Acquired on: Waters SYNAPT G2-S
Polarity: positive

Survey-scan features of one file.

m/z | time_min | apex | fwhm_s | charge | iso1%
198.958 | 1.73 | 1.0e2 | 23 | - | -
291.862 | 1.74 | 1.6e2 | 11 | - | -
231.895 | 1.74 | 1.6e2 | 16 | - | -
287.887 | 1.74 | 1.4e2 | 29 | - | -
125.963 | 1.74 | 1.3e2 | 66 | - | -
279.863 | 1.74 | 1.3e2 | 31 | - | -
182.984 | 1.74 | 1.2e2 | 9 | - | -
194.907 | 1.74 | 1.1e2 | 24 | - | -
225.132 | 1.76 | 2.1e2 | 7 | - | -
262.862 | 1.76 | 1.6e2 | 35 | - | -
247.890 | 1.76 | 1.6e2 | 19 | - | -
153.003 | 1.76 | 1.5e2 | 96 | - | -
210.950 | 1.76 | 1.5e2 | 43 | - | -
157.973 | 1.76 | 1.2e2 | 19 | - | -
210.984 | 1.76 | 1.2e2 | 12 | - | -
154.999 | 1.76 | 1.1e2 | 11 | - | -
159.117 | 1.78 | 2.3e2 | 26 | - | -
285.876 | 1.78 | 1.4e2 | 18 | - | -
132.004 | 1.78 | 1.2e2 | 23 | - | -
234.937 | 1.78 | 1.1e2 | 8 | - | -
226.924 | 1.78 | 1.1e2 | 9 | - | -
171.978 | 1.78 | 1.0e2 | 40 | - | -
206.929 | 1.78 | 1.0e2 | 8 | - | -
128.019 | 1.78 | 9.9e1 | 11 | - | -
156.962 | 1.81 | 5.9e2 | 94 | - | -
414.269 | 1.81 | 1.6e2 | 75 | - | -
193.907 | 1.81 | 1.5e2 | 47 | - | -
217.956 | 1.81 | 1.3e2 | 25 | - | -
208.913 | 1.81 | 1.1e2 | 11 | - | -
264.900 | 1.81 | 1.1e2 | 23 | - | -
285.279 | 1.82 | 1.9e2 | 15 | - | -
141.071 | 1.82 | 1.4e2 | 37 | - | -
291.867 | 1.82 | 1.4e2 | 24 | - | -
175.131 | 1.82 | 1.4e2 | 33 | - | -
154.986 | 1.82 | 1.3e2 | 9 | - | -
107.950 | 1.82 | 1.0e2 | 16 | - | -
196.920 | 1.84 | 2.3e2 | 13 | - | -
286.892 | 1.84 | 1.9e2 | 21 | - | -
272.879 | 1.84 | 1.6e2 | 79 | - | -
201.887 | 1.84 | 1.6e2 | 56 | - | -
309.203 | 1.84 | 1.5e2 | 16 | - | -
156.077 | 1.84 | 1.3e2 | 8 | - | -
208.957 | 1.84 | 1.2e2 | 13 | - | -
218.938 | 1.86 | 1.5e2 | 32 | - | -
232.910 | 1.86 | 1.3e2 | 10 | - | -
290.921 | 1.86 | 1.3e2 | 5 | - | -
297.875 | 1.86 | 1.3e2 | 54 | - | -
296.908 | 1.86 | 1.1e2 | 16 | - | -
353.197 | 1.86 | 1.0e2 | 7 | - | -
195.968 | 1.86 | 1.0e2 | 9 | - | -
230.958 | 1.87 | 1.3e2 | 24 | - | -
131.085 | 1.87 | 1.0e2 | 13 | - | -
174.983 | 1.89 | 3.0e2 | 9 | - | -
231.895 | 1.89 | 1.6e2 | 5 | - | -
295.834 | 1.89 | 1.1e2 | 14 | - | -
201.866 | 1.89 | 1.1e2 | 11 | - | -
157.084 | 1.89 | 1.0e2 | 23 | - | -
220.180 | 1.89 | 1.0e2 | 15 | - | -
208.133 | 1.89 | 1.0e2 | 8 | - | -
293.845 | 1.91 | 1.7e2 | 52 | - | -
172.943 | 1.91 | 1.5e2 | 18 | - | -
256.899 | 1.91 | 1.4e2 | 5 | - | -
143.039 | 1.91 | 1.1e2 | 15 | - | -
259.963 | 1.92 | 1.7e2 | 11 | - | -
239.236 | 1.92 | 1.3e2 | 6 | - | -
242.884 | 1.92 | 1.3e2 | 11 | - | -
168.955 | 1.95 | 1.6e2 | 23 | - | -
136.036 | 1.95 | 1.1e2 | 10 | - | -
131.083 | 1.97 | 1.8e2 | 30 | - | -
276.897 | 1.97 | 1.7e2 | 30 | - | -
208.912 | 1.97 | 1.3e2 | 11 | - | -
296.902 | 1.97 | 1.3e2 | 24 | - | -
194.940 | 1.97 | 1.1e2 | 7 | - | -
259.896 | 1.99 | 2.0e2 | 26 | - | -
269.918 | 1.99 | 2.0e2 | 33 | - | -
224.927 | 1.99 | 1.2e2 | 6 | - | -
218.930 | 1.99 | 1.0e2 | 10 | - | -
267.952 | 2.00 | 2.0e2 | 45 | - | -
220.905 | 2.00 | 1.2e2 | 42 | - | -
196.002 | 2.00 | 1.2e2 | 13 | - | -
155.154 | 2.02 | 2.0e2 | 25 | - | -
212.964 | 2.02 | 1.6e2 | 8 | - | -
217.860 | 2.02 | 1.5e2 | 47 | - | -
298.880 | 2.02 | 1.5e2 | 52 | - | -
170.914 | 2.02 | 1.2e2 | 19 | - | -
124.956 | 2.02 | 1.1e2 | 18 | - | -
273.889 | 2.02 | 1.0e2 | 21 | - | -
189.000 | 2.04 | 1.8e2 | 75 | - | -
191.918 | 2.04 | 1.8e2 | 138 | - | -
160.966 | 2.04 | 1.7e2 | 17 | - | -
282.222 | 2.04 | 1.5e2 | 15 | - | -
247.890 | 2.04 | 1.4e2 | 11 | - | -
172.976 | 2.04 | 1.4e2 | 17 | - | -
290.923 | 2.04 | 1.4e2 | 12 | - | -
138.972 | 2.04 | 1.3e2 | 12 | - | -
264.870 | 2.04 | 1.3e2 | 12 | - | -
272.930 | 2.04 | 1.3e2 | 29 | - | -
245.078 | 2.04 | 1.2e2 | 56 | - | -
176.978 | 2.04 | 1.1e2 | 12 | - | -
203.004 | 2.04 | 1.1e2 | 11 | - | -
